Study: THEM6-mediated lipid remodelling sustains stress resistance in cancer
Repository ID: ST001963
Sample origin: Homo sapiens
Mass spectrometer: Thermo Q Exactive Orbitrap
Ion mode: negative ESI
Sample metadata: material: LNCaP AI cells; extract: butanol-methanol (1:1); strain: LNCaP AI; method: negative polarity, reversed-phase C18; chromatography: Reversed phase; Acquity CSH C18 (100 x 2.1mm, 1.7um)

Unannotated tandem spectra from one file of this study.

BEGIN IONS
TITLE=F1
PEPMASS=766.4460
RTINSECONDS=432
78.959 2
96.970 4
106.997 2
126.026 2
133.868 2
305.249 100
316.266 3
328.895 2
362.212 3
380.220 11
436.788 3
454.801 3
472.819 2
653.838 2
663.586 2
668.468 24
686.022 2
END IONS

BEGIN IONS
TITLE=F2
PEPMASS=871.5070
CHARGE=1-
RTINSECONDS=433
96.960 18
98.860 3
152.996 3
204.179 3
281.249 100
685.702 4
773.539 25
786.443 3
END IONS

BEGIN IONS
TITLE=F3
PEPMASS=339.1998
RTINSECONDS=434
57.068 2
63.903 2
169.798 2
268.172 2
339.200 100
END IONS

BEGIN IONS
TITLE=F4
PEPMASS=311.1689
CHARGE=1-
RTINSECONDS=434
140.131 1
163.879 1
183.012 3
270.845 1
311.169 100
END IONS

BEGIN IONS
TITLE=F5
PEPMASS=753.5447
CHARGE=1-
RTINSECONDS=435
78.959 15
92.985 9
96.970 16
135.850 12
149.824 12
152.996 61
161.983 11
175.059 11
193.968 14
241.218 100
288.294 27
377.213 35
599.017 14
666.512 18
END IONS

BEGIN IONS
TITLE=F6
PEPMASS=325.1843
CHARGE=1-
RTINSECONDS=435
51.897 1
183.012 2
325.184 100
END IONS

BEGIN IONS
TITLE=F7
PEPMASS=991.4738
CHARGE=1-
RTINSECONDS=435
74.933 3
202.206 4
217.239 4
281.248 100
290.075 4
296.720 4
389.224 4
488.042 5
530.812 5
535.321 4
541.145 5
541.221 5
541.304 6
587.738 5
773.531 39
END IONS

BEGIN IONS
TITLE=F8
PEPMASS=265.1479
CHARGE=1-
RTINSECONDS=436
76.104 1
96.960 32
98.074 1
120.868 1
265.148 100
END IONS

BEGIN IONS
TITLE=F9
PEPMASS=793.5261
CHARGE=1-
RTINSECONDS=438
78.959 22
131.881 14
178.207 16
241.013 22
253.217 100
377.246 37
632.853 18
793.531 86
END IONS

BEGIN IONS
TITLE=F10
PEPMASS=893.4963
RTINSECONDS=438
152.996 3
174.018 4
240.127 3
265.150 3
281.249 100
448.924 4
460.064 4
618.362 4
773.537 34
END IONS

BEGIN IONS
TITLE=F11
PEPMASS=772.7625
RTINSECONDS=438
152.996 3
281.249 100
END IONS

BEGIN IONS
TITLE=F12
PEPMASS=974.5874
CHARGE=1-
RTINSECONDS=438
78.959 38
96.970 100
107.142 4
148.014 5
155.803 6
286.800 5
402.254 4
566.549 5
END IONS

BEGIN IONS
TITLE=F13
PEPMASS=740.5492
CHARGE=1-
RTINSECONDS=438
101.012 2
134.150 2
148.854 2
152.996 11
241.218 51
252.890 2
288.261 4
288.293 100
289.295 4
345.401 2
475.986 2
740.546 28
END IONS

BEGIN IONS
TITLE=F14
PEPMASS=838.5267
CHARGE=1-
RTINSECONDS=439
96.960 11
152.995 5
171.006 3
216.758 2
229.992 2
241.218 49
288.293 100
377.210 3
542.330 3
740.549 53
746.366 2
766.853 2
END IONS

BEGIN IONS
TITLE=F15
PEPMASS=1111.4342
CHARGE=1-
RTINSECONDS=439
77.083 7
281.249 100
595.390 10
773.533 57
826.512 9
1078.781 10
END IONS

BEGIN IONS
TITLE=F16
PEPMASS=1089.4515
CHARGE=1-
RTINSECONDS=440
183.961 6
223.770 6
281.249 100
290.282 6
773.532 28
893.504 7
END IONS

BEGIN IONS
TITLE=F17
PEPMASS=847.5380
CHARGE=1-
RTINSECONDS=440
78.959 14
223.172 11
241.012 24
253.219 11
255.232 23
267.232 14
305.249 51
331.264 20
383.312 11
423.342 13
535.219 13
827.776 11
831.609 12
847.547 100
END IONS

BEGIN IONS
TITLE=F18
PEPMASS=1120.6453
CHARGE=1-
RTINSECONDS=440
78.959 42
96.970 100
221.929 6
251.168 6
275.917 6
320.106 6
332.275 8
425.462 6
448.962 6
554.054 7
END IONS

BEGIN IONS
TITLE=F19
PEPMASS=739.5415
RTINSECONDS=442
78.959 4
96.970 1
152.996 12
171.007 1
178.800 1
187.835 1
194.947 1
241.217 47
242.220 6
287.287 33
288.293 100
377.209 2
458.912 1
713.681 1
739.545 13
END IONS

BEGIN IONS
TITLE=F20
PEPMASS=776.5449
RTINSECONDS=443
60.079 3
83.079 3
196.987 4
231.898 4
281.249 93
282.252 100
283.255 58
284.258 17
776.548 16
END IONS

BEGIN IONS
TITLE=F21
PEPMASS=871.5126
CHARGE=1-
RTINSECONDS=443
96.960 20
152.995 1
281.249 100
282.252 2
773.537 18
774.536 1
END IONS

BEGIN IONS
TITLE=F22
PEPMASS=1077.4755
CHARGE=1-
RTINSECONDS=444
119.966 3
160.080 3
225.033 3
241.013 6
250.900 3
255.234 12
305.249 20
391.228 5
439.056 4
552.995 3
553.276 5
859.540 100
END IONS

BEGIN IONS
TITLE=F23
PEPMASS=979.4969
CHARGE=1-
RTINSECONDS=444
124.904 8
130.016 8
152.996 9
241.012 11
255.233 42
305.249 47
535.812 10
553.281 10
645.687 10
676.012 9
859.538 100
939.633 9
END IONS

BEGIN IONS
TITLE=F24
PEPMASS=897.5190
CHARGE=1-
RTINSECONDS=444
78.959 10
96.960 46
96.969 54
119.875 7
200.760 6
281.249 96
307.265 100
542.084 6
656.716 7
799.551 54
END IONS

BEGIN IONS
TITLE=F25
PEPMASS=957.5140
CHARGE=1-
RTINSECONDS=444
96.960 16
108.956 6
152.996 9
155.076 7
180.797 9
241.012 16
255.233 28
294.154 7
305.249 37
391.226 8
859.539 100
END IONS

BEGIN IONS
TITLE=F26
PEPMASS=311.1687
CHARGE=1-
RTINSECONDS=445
138.982 1
149.039 1
160.979 1
173.094 1
183.013 3
243.984 1
271.125 1
311.169 100
END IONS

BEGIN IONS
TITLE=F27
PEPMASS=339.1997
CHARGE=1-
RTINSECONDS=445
53.610 2
61.486 2
63.490 2
85.810 2
91.325 8
161.583 2
193.183 3
339.200 100
END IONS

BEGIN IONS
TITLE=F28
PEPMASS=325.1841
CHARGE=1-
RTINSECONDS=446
72.927 1
82.960 1
117.102 1
183.012 1
295.936 1
312.301 1
325.184 100
END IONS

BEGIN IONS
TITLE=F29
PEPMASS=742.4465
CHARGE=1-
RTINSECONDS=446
96.970 2
215.984 2
246.296 2
281.249 100
282.254 3
288.293 3
289.295 2
362.209 2
380.220 3
395.688 2
480.028 2
644.466 20
653.093 2
END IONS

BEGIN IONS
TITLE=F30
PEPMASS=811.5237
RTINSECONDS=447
78.959 18
96.969 8
152.996 31
189.235 4
241.011 30
242.015 9
255.233 50
256.235 41
281.248 56
284.268 6
305.249 18
319.264 47
391.228 8
393.233 5
706.825 6
811.532 100
END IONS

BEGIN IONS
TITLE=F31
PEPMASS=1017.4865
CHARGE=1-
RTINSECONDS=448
78.959 22
96.969 45
114.080 4
198.918 65
216.929 100
281.249 15
296.832 4
307.265 15
533.986 5
587.946 4
799.551 20
960.189 4
END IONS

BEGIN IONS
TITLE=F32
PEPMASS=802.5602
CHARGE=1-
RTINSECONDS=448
76.060 10
96.969 23
142.048 10
152.996 9
161.017 10
254.096 10
281.247 54
282.253 100
283.257 37
307.265 72
308.267 88
309.270 59
318.752 12
348.852 11
444.927 10
453.523 11
473.978 13
591.332 13
802.564 16
END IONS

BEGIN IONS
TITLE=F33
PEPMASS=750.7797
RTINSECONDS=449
67.939 22
96.969 30
248.858 24
420.827 29
456.847 100
486.344 28
690.551 91
END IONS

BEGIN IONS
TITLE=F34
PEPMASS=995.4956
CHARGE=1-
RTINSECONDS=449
78.959 31
96.970 100
176.936 9
194.947 13
254.786 1
281.248 2
492.748 1
642.331 2
687.547 13
799.540 44
END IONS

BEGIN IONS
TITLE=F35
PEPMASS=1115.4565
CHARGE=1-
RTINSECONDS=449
78.959 15
96.970 29
176.937 2
198.918 52
216.928 100
296.894 2
307.261 2
314.907 12
317.001 2
407.267 2
410.950 2
727.189 2
799.548 3
897.091 2
END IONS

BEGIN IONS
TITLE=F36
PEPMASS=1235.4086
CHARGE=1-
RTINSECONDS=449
96.970 10
198.918 12
202.096 5
216.928 33
300.866 78
318.877 99
336.888 100
449.124 5
450.011 5
630.530 6
799.551 6
1183.364 5
END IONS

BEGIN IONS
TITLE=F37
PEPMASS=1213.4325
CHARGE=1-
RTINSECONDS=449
96.969 26
140.063 3
176.936 3
194.947 4
198.918 31
216.929 100
298.126 3
314.906 19
318.878 5
376.740 4
444.828 3
452.774 3
581.698 3
645.882 3
759.870 4
1060.886 4
END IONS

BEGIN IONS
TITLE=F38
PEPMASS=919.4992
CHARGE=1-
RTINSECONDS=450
67.959 2
78.959 28
96.970 87
198.918 100
216.929 77
307.265 3
359.218 2
540.813 2
547.280 2
589.146 2
END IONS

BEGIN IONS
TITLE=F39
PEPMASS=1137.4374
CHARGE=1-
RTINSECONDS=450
78.959 8
96.970 13
118.909 7
120.945 9
192.771 7
198.919 15
216.929 42
300.866 90
318.877 100
336.887 59
372.715 6
520.381 8
573.547 7
886.097 8
END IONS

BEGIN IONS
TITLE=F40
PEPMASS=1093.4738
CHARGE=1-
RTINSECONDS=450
78.959 33
96.969 100
110.941 6
176.936 14
194.947 14
389.804 8
490.015 9
609.691 7
686.847 8
687.550 9
799.541 61
END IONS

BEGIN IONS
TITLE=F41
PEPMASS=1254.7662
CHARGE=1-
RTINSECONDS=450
97.991 65
136.003 73
172.090 91
528.550 97
721.839 100
END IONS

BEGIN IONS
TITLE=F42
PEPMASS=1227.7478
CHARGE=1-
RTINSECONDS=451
113.035 15
153.146 17
221.154 32
396.418 21
607.400 20
915.599 60
969.612 100
END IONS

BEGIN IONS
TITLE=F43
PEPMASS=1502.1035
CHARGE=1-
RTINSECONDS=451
118.354 5
127.869 5
155.939 5
687.543 73
799.539 100
END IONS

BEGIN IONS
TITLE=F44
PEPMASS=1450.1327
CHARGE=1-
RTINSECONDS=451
126.985 2
165.023 1
168.043 12
687.547 100
1391.444 2
END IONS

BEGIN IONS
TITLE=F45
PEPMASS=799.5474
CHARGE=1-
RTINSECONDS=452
78.959 27
96.970 100
152.995 1
168.043 3
279.233 3
281.249 36
282.251 1
307.265 36
308.269 1
309.280 3
687.546 7
799.549 8
END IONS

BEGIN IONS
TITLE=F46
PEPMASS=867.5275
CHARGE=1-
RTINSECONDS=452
78.959 12
96.970 100
146.945 3
164.957 68
262.783 4
291.132 3
END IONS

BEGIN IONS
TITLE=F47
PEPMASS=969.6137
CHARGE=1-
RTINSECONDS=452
85.981 20
95.014 41
121.118 19
154.151 21
183.196 26
205.159 36
236.860 21
240.989 25
351.418 23
510.775 28
533.275 53
668.934 29
751.445 83
969.606 100
END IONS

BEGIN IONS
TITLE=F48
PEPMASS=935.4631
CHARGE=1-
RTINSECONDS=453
78.959 49
96.969 100
179.030 41
314.204 43
354.948 49
403.261 50
608.748 44
744.567 49
935.453 86
END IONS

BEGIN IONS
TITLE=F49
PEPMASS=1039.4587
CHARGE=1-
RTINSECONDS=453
78.959 15
96.970 24
165.943 14
198.918 19
216.929 26
280.014 13
282.855 14
300.866 83
318.876 100
336.887 26
790.939 16
809.951 15
END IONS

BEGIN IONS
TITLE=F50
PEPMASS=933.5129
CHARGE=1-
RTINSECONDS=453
96.960 10
104.889 9
241.012 13
248.928 9
255.233 39
281.248 38
522.252 9
835.537 100
END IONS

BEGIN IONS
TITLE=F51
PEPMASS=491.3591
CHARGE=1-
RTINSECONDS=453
55.147 41
80.137 45
80.200 43
91.324 98
93.646 41
94.338 43
94.796 45
96.171 43
96.720 41
97.628 40
162.567 50
204.289 44
323.448 53
407.263 51
461.610 52
473.187 100
END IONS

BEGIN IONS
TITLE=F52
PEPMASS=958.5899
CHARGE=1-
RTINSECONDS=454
78.959 33
96.003 2
96.970 100
129.861 2
521.869 2
END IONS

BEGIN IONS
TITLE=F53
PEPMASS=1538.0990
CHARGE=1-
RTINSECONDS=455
118.454 5
143.421 5
158.703 6
192.368 5
237.587 6
241.011 10
253.216 7
255.232 7
283.264 23
422.809 6
481.856 7
540.687 6
632.616 6
697.044 7
724.686 7
835.537 100
1167.731 6
END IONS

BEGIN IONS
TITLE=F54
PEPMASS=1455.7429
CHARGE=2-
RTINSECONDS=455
675.189 85
1059.115 100
1255.007 97
1642.066 93
END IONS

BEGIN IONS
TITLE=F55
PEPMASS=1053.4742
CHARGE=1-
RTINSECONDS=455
181.111 5
241.012 10
252.038 5
283.264 8
835.534 100
908.001 6
958.562 6
END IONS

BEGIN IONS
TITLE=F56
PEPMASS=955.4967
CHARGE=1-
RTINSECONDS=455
73.987 9
241.012 39
255.233 14
283.265 15
399.779 10
656.227 16
757.417 12
826.410 13
830.230 14
835.533 100
END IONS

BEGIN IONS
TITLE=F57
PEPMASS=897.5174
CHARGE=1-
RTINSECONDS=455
78.959 23
96.970 100
168.043 2
176.936 11
194.946 6
281.249 12
307.264 14
687.546 14
799.542 20
800.552 2
END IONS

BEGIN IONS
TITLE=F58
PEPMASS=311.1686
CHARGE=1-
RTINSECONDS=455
91.326 2
183.012 2
276.953 1
311.169 100
END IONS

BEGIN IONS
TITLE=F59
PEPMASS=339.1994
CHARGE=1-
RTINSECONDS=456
71.666 2
91.325 14
98.714 3
108.363 2
339.200 100
END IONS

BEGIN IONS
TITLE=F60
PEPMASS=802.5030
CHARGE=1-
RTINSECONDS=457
78.959 28
96.970 100
255.232 2
281.249 3
282.250 2
283.257 1
307.265 3
308.268 5
309.271 2
733.189 2
740.713 1
742.522 2
END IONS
